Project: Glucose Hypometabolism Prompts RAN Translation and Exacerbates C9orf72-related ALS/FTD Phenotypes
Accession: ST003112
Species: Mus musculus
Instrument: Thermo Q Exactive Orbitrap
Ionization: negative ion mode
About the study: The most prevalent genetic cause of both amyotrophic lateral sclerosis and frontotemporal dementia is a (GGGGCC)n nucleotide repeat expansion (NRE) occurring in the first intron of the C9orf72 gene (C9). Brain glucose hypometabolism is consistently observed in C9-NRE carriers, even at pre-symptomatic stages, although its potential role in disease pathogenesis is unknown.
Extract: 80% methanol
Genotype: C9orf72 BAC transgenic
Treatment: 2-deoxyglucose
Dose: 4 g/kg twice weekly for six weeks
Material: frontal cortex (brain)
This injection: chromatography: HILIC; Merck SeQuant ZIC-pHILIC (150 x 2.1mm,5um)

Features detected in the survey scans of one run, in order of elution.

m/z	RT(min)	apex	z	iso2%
204.065	6.49	2.3e4	-	-
132.982	6.51	4.4e4	-	-
220.065	6.51	2.7e4	-	-
119.001	6.51	2.2e4	-	-
322.092	6.51	2.0e4	-	-
253.093	6.53	2.4e5	1	-
223.020	6.53	9.3e4	-	-
193.072	6.53	3.5e4	-	-
724.389	6.53	2.4e4	-	-
187.109	6.55	4.5e4	-	-
164.064	6.55	3.5e4	-	-
119.030	6.55	3.2e4	-	-
352.104	6.55	2.7e4	-	-
141.011	6.55	2.7e4	-	-
246.074	6.58	2.0e5	1	-
162.023	6.58	1.2e5	-	-
135.066	6.58	4.9e4	-	-
147.045	6.60	1.0e5	-	-
181.009	6.60	6.0e4	-	-
351.132	6.60	5.3e4	-	-
125.900	6.60	4.2e4	-	-
159.030	6.60	2.9e4	-	-
322.061	6.60	2.4e4	-	-
158.046	6.62	1.6e5	-	-
340.924	6.62	3.5e4	-	-
195.087	6.62	3.1e4	-	-
249.049	6.62	2.3e4	-	-
328.078	6.62	2.3e4	-	-
222.030	6.62	2.2e4	-	-
164.986	6.64	6.7e4	-	-
119.039	6.64	3.6e4	-	-
338.088	6.64	2.8e4	-	-
260.059	6.66	3.7e4	-	-
299.006	6.68	7.3e4	-	-
125.900	6.68	4.1e4	-	-
141.021	6.68	2.2e4	-	-
356.098	6.68	2.2e4	-	-
296.617	6.70	5.8e4	-	-
138.987	6.70	3.6e4	-	-
594.241	6.70	2.8e4	-	-
252.087	6.70	2.6e4	-	-
338.037	6.72	3.8e4	-	-
130.080	6.72	2.5e4	-	-
256.996	6.72	2.1e4	-	-
368.168	6.75	3.8e4	-	-
305.023	6.75	3.6e4	-	-
201.088	6.75	2.0e4	-	-
130.081	6.77	6.7e4	-	-
218.139	6.77	4.4e4	-	-
297.118	6.77	2.6e4	-	-
141.011	6.77	2.6e4	-	-
222.077	6.77	2.5e4	-	-
317.148	6.77	2.4e4	-	-
253.019	6.77	2.3e4	-	-
158.118	6.79	2.5e5	1	-
239.066	6.79	1.6e5	-	-
202.108	6.79	1.2e5	1	-
263.111	6.79	1.1e5	-	-
266.085	6.79	1.0e5	-	-
262.129	6.79	9.4e4	-	-
344.132	6.79	6.2e4	-	-
210.931	6.79	6.1e4	-	-
130.126	6.79	5.4e4	-	-
334.184	6.79	4.7e4	-	-
241.063	6.79	4.7e4	-	-
203.089	6.79	3.6e4	-	-
130.094	6.79	3.2e4	-	-
187.061	6.79	2.9e4	-	-
237.008	6.79	2.4e4	-	-
304.103	6.79	2.4e4	-	-
103.004	6.79	2.0e4	-	-
272.098	6.79	2.0e4	-	-
212.090	6.81	1.7e5	-	-
170.833	6.81	6.5e4	-	-
226.075	6.81	4.5e4	-	-
119.039	6.81	4.3e4	-	-
168.836	6.81	3.8e4	-	-
119.000	6.81	2.5e4	-	-
208.934	6.83	1.4e5	-	-
235.953	6.83	9.0e4	-	-
172.830	6.83	3.5e4	-	-
283.164	6.83	3.1e4	-	-
154.947	6.83	2.6e4	-	-
173.957	6.87	3.6e4	-	-
175.061	6.87	3.3e4	-	-
552.192	6.87	2.4e4	-	-
88.012	6.87	2.2e4	-	-
431.079	6.91	1.1e5	1	-
195.906	6.91	7.9e4	-	-
125.900	6.91	3.9e4	-	-
470.189	6.91	3.2e4	-	-
171.077	6.91	2.5e4	-	-
189.034	6.93	2.5e5	-	-
160.061	6.93	9.1e4	-	-
272.883	6.93	4.5e4	-	-
325.107	6.93	4.0e4	-	-
192.911	6.93	2.3e4	-	-
306.065	6.95	2.5e5	1	-
639.140	6.95	7.1e4	1	-
365.050	6.95	6.5e4	-	-
215.104	6.95	4.7e4	-	-
381.061	6.95	3.6e4	-	-
449.024	6.95	2.7e4	-	-
324.039	6.95	2.3e4	-	-
371.058	6.95	2.1e4	-	-
116.928	6.97	2.2e5	-	-
176.093	6.97	1.1e5	-	-
151.007	6.97	4.5e4	-	-
457.114	6.97	3.4e4	-	-
117.929	6.97	2.3e4	-	-
173.093	6.97	2.2e4	-	-
196.903	6.97	2.1e4	-	-
352.051	6.97	2.0e4	-	-
134.008	6.97	2.0e4	-	-
180.033	6.99	1.3e5	-	-
155.046	6.99	9.9e4	-	-
543.140	6.99	8.5e4	-	-
208.028	6.99	6.6e4	-	-
215.993	6.99	5.6e4	-	-
573.109	6.99	5.4e4	-	-
267.050	6.99	3.7e4	-	-
366.998	6.99	3.2e4	-	-
267.101	6.99	2.9e4	-	-
385.009	6.99	2.4e4	-	-
237.055	6.99	2.3e4	-	-
234.158	6.99	2.3e4	-	-
306.029	6.99	2.2e4	-	-
598.149	6.99	2.2e4	-	-
384.152	6.99	2.2e4	-	-
633.121	7.01	5.6e4	-	-
571.131	7.01	4.5e4	-	-
379.056	7.01	4.5e4	-	-
240.969	7.01	4.3e4	-	-
119.039	7.01	4.1e4	-	-
448.114	7.01	3.3e4	-	-
125.900	7.03	5.7e4	-	-
478.161	7.03	4.1e4	-	-
165.055	7.03	3.6e4	-	-
96.987	7.03	3.3e4	-	-
293.997	7.03	3.2e4	-	-
409.085	7.03	3.1e4	-	-
325.032	7.03	2.6e4	-	-
542.143	7.03	2.1e4	-	-
268.070	7.05	3.2e5	-	-
803.234	7.05	2.6e5	1	12
825.216	7.05	1.9e5	1	15
110.976	7.05	1.7e5	-	-
294.993	7.05	1.3e5	-	-
754.264	7.05	5.8e4	-	-
218.113	7.05	5.8e4	-	-
318.028	7.05	4.7e4	-	-
87.020	7.05	4.5e4	-	-
841.185	7.05	3.7e4	-	-
134.895	7.05	2.8e4	-	-
544.143	7.05	2.5e4	-	-
467.086	7.05	2.5e4	-	-
289.055	7.05	2.5e4	-	-
213.026	7.05	2.1e4	-	-
163.015	7.05	2.0e4	-	-
322.077	7.07	3.1e5	1	-
181.050	7.07	2.7e5	1	-
392.068	7.07	1.5e5	1	-
133.050	7.07	1.2e5	-	-
847.198	7.07	1.1e5	1	-
494.169	7.07	1.0e5	1	-
131.057	7.07	8.6e4	-	-
425.062	7.07	8.3e4	-	-
137.061	7.07	7.8e4	-	-
146.082	7.07	7.3e4	-	-
244.100	7.07	4.6e4	-	-
459.100	7.07	3.5e4	-	-
776.247	7.07	2.8e4	-	-
715.125	7.07	2.7e4	-	-
266.477	7.07	2.4e4	-	-
254.080	7.09	3.2e5	1	33
114.936	7.09	8.4e4	-	-
400.054	7.09	8.0e4	-	-
321.080	7.09	7.6e4	-	-
350.080	7.09	6.7e4	-	-
445.199	7.09	6.3e4	-	-
508.165	7.09	4.2e4	-	-
493.173	7.09	3.7e4	-	-
270.081	7.09	3.1e4	-	-
330.086	7.09	3.1e4	-	-
863.172	7.09	2.5e4	-	-
293.069	7.09	2.5e4	-	-
655.112	7.09	2.4e4	-	-
409.146	7.11	1.4e5	1	-
167.002	7.11	8.5e4	-	-
300.106	7.11	4.7e4	-	-
125.900	7.11	4.4e4	-	-
219.101	7.11	4.3e4	-	-
267.192	7.11	3.5e4	-	-
425.112	7.11	3.3e4	-	-
152.071	7.11	2.5e4	-	-
303.002	7.11	2.0e4	-	-
350.168	7.13	5.9e4	-	-
667.219	7.13	5.2e4	-	-
579.117	7.13	3.0e4	-	-
391.021	7.13	2.5e4	-	-
